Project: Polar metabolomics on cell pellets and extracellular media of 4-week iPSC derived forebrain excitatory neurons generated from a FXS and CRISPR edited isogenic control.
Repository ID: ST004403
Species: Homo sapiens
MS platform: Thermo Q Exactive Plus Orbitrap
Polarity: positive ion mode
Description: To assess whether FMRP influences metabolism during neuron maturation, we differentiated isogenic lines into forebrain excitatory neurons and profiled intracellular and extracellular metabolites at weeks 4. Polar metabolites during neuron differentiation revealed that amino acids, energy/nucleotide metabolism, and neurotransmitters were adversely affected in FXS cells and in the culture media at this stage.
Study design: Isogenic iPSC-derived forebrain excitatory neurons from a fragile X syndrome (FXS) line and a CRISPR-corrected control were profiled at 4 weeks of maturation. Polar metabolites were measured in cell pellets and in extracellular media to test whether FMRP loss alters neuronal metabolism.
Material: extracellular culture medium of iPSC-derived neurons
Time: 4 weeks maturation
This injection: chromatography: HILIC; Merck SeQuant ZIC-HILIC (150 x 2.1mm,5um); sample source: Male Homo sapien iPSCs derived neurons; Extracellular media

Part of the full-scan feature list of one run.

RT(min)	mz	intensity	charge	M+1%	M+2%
5.36	184.181	2.4e5	-	-	-
5.36	720.296	2.3e5	-	-	-
5.36	182.165	2.2e5	-	-	-
5.36	251.185	1.7e5	-	-	-
5.36	89.071	1.0e5	-	-	-
5.36	82.066	1.0e5	-	-	-
5.38	404.185	3.7e5	-	-	-
5.38	131.163	1.9e5	-	-	-
5.41	180.077	4.5e5	-	-	-
5.41	70.065	3.9e5	-	-	-
5.43	115.087	2.7e5	-	-	-
5.43	143.154	1.9e5	-	-	-
5.46	152.082	4.6e5	-	-	-
5.46	342.169	3.9e5	-	-	-
5.48	297.159	6.2e5	-	-	-
5.53	79.478	4.3e5	-	-	-
5.55	119.300	6.4e5	-	-	-
5.55	132.150	5.4e5	-	-	-
5.57	81.976	3.0e5	-	-	-
5.60	74.061	7.2e5	-	-	-
5.62	86.071	5.1e5	-	-	-
5.64	79.042	6.7e5	-	-	-
5.67	174.132	6.0e5	-	-	-
5.67	132.118	5.6e5	-	-	-
5.67	132.116	5.2e5	-	-	-
5.67	82.066	2.9e5	-	-	-
5.69	678.290	4.6e5	2	117	-
5.71	297.159	7.2e5	-	-	-
5.74	976.384	3.8e5	-	-	-
5.74	151.057	3.4e5	-	-	-
5.74	140.082	2.9e5	-	-	-
5.74	187.116	2.5e5	-	-	-
5.74	182.165	2.1e5	-	-	-
5.74	88.022	1.9e5	-	-	-
5.76	87.027	6.2e5	-	-	-
5.76	188.078	5.0e5	-	-	-
5.76	151.058	3.6e5	-	-	-
5.76	520.146	2.7e5	-	-	-
5.76	85.029	2.0e5	-	-	-
5.78	739.282	7.2e5	-	-	-
5.78	189.068	5.3e5	-	-	-
5.78	534.122	4.7e5	-	-	-
5.78	327.206	4.2e5	-	-	-
5.78	106.049	3.7e5	-	-	-
5.78	164.092	2.9e5	-	-	-
5.78	167.090	2.9e5	-	-	-
5.78	154.072	1.7e5	-	-	-
5.81	206.094	6.0e5	-	-	-
5.81	138.049	5.6e5	-	-	-
5.81	143.073	4.8e5	-	-	-
5.81	753.252	3.2e5	-	-	-
5.81	330.062	3.1e5	-	-	-
5.81	206.139	1.9e5	-	-	-
5.81	213.094	1.3e5	-	-	-
5.81	166.053	1.2e5	-	-	-
5.83	759.267	5.4e5	1	42	-
5.83	710.274	3.3e5	-	-	-
5.83	246.124	3.2e5	-	-	-
5.83	142.065	3.0e5	-	-	-
5.83	117.057	2.6e5	-	-	-
5.83	244.129	2.6e5	-	-	-
5.83	231.113	2.1e5	-	-	-
5.83	126.055	1.8e5	-	-	-
5.83	170.118	1.6e5	-	-	-
5.85	426.205	4.3e5	1	25	-
5.85	194.085	3.4e5	-	-	-
5.85	190.107	3.0e5	-	-	-
5.85	298.154	2.3e5	-	-	-
5.85	141.102	2.3e5	-	-	-
5.85	150.066	2.1e5	-	-	-
5.85	781.247	1.9e5	-	-	-
5.85	153.102	1.6e5	-	-	-
5.85	173.100	1.5e5	-	-	-
5.88	128.071	4.6e5	-	-	-
5.88	521.169	4.3e5	1	33	-
5.88	102.128	3.5e5	-	-	-
5.88	158.097	3.1e5	-	-	-
5.88	409.187	3.0e5	-	-	-
5.88	99.056	2.9e5	-	-	-
5.88	91.055	2.7e5	-	-	-
5.88	169.076	2.3e5	-	-	-
5.88	106.087	2.2e5	-	-	-
5.88	543.151	2.1e5	-	-	-
5.88	137.082	2.1e5	-	-	-
5.88	188.092	1.9e5	-	-	-
5.88	371.088	1.9e5	-	-	-
5.88	148.116	1.8e5	-	-	-
5.88	720.294	1.8e5	-	-	-
5.88	140.107	1.8e5	-	-	-
5.88	370.091	1.5e5	-	-	-
5.88	93.045	1.5e5	-	-	-
5.88	159.149	1.4e5	-	-	-
5.88	155.082	1.1e5	-	-	-
5.90	472.176	4.8e5	-	-	-
5.90	227.079	4.5e5	-	-	-
5.90	113.071	4.3e5	-	-	-
5.90	254.100	3.2e5	-	-	-
5.90	418.112	3.1e5	-	-	-
5.90	179.064	2.1e5	-	-	-
5.90	258.108	1.8e5	-	-	-
5.90	372.319	1.5e5	-	-	-
5.90	144.138	1.2e5	-	-	-
5.90	103.087	1.2e5	-	-	-
5.90	416.185	1.1e5	-	-	-
5.90	162.113	1.1e5	-	-	-
5.90	170.092	8.2e4	-	-	-
5.90	137.071	8.0e4	-	-	-
5.90	100.040	7.2e4	-	-	-
5.93	125.071	6.7e5	-	-	-
5.93	145.097	4.0e5	-	-	-
5.93	126.066	3.6e5	-	-	-
5.93	129.066	1.9e5	-	-	-
5.93	99.092	1.9e5	-	-	-
5.93	142.086	1.6e5	-	-	-
5.93	89.071	1.5e5	-	-	-
5.93	154.098	1.4e5	-	-	-
5.93	100.051	1.3e5	-	-	-
5.93	128.082	1.3e5	-	-	-
5.93	123.067	1.3e5	-	-	-
5.93	193.134	1.2e5	-	-	-
5.93	147.076	1.1e5	-	-	-
5.93	131.082	9.8e4	-	-	-
5.93	340.259	9.4e4	-	-	-
5.93	140.047	8.9e4	-	-	-
5.93	175.108	6.8e4	-	-	-
5.95	249.061	5.4e5	-	-	-
5.95	482.194	4.1e5	-	-	-
5.95	504.174	4.0e5	1	25	-
5.95	121.040	3.8e5	-	-	-
5.95	183.092	3.6e5	-	-	-
5.95	149.071	1.8e5	-	-	-
5.95	494.157	1.2e5	-	-	-
5.95	175.098	1.1e5	-	-	-
5.95	204.087	1.0e5	-	-	-
5.95	148.087	1.0e5	-	-	-
5.95	164.082	8.7e4	-	-	-
5.95	475.132	8.4e4	-	-	-
5.95	165.102	8.2e4	-	-	-
5.95	223.075	7.9e4	-	-	-
5.95	324.096	7.5e4	-	-	-
5.95	84.056	6.7e4	-	-	-
5.97	95.061	6.6e5	-	-	-
5.97	149.023	2.7e5	-	-	-
5.97	210.197	2.5e5	-	-	-
5.97	188.128	2.3e5	-	-	-
5.97	110.060	1.2e5	-	-	-
5.97	163.108	9.3e4	-	-	-
5.97	251.069	9.2e4	-	-	-
5.97	172.170	7.9e4	-	-	-
5.97	161.096	7.8e4	-	-	-
5.97	313.176	7.6e4	-	-	-
5.97	155.093	6.9e4	-	-	-
5.97	537.166	6.5e4	-	-	-
5.97	154.990	6.0e4	-	-	-
5.97	347.124	5.9e4	-	-	-
6.00	282.049	3.7e5	-	-	-
6.00	187.126	2.5e5	-	-	-
6.00	184.072	1.9e5	-	-	-
6.00	299.044	1.8e5	-	-	-
6.00	216.232	1.6e5	-	-	-
6.00	115.042	1.4e5	-	-	-
6.00	168.113	8.6e4	-	-	-
6.02	168.077	4.3e5	-	-	-
6.02	487.179	2.2e5	-	-	-
6.02	477.163	1.6e5	-	-	-
6.02	149.060	1.0e5	-	-	-
6.02	128.090	9.2e4	-	-	-
6.02	156.102	8.7e4	-	-	-
6.02	140.126	8.6e4	-	-	-
6.02	153.077	7.9e4	-	-	-
6.02	247.084	7.7e4	-	-	-
6.02	163.133	7.4e4	-	-	-
6.02	194.103	6.7e4	-	-	-
6.02	184.108	5.6e4	-	-	-
6.02	122.097	5.4e4	-	-	-
6.05	329.064	3.9e5	-	-	-
6.05	98.097	3.6e5	-	-	-
6.05	331.059	1.7e5	-	-	-
6.05	143.154	1.6e5	-	-	-
6.05	236.059	1.6e5	-	-	-
6.05	323.062	9.3e4	-	-	-
6.05	339.264	8.1e4	-	-	-
6.05	124.039	6.4e4	-	-	-
6.05	108.069	5.7e4	-	-	-
6.05	91.095	5.6e4	-	-	-
6.07	276.196	7.0e5	-	-	-
6.07	96.081	5.7e5	-	-	-
6.07	276.082	2.7e5	-	-	-
6.07	145.134	1.3e5	-	-	-
6.07	157.061	1.2e5	-	-	-
6.07	134.118	1.1e5	-	-	-
6.07	158.081	9.0e4	-	-	-
6.07	176.066	8.7e4	-	-	-
6.07	178.098	5.3e4	-	-	-
6.07	180.102	5.0e4	-	-	-
6.09	146.165	7.1e5	-	-	-
6.09	144.982	5.6e5	-	-	-
6.09	195.123	2.0e5	-	-	-
6.09	116.144	1.7e5	-	-	-
6.09	116.127	1.1e5	-	-	-
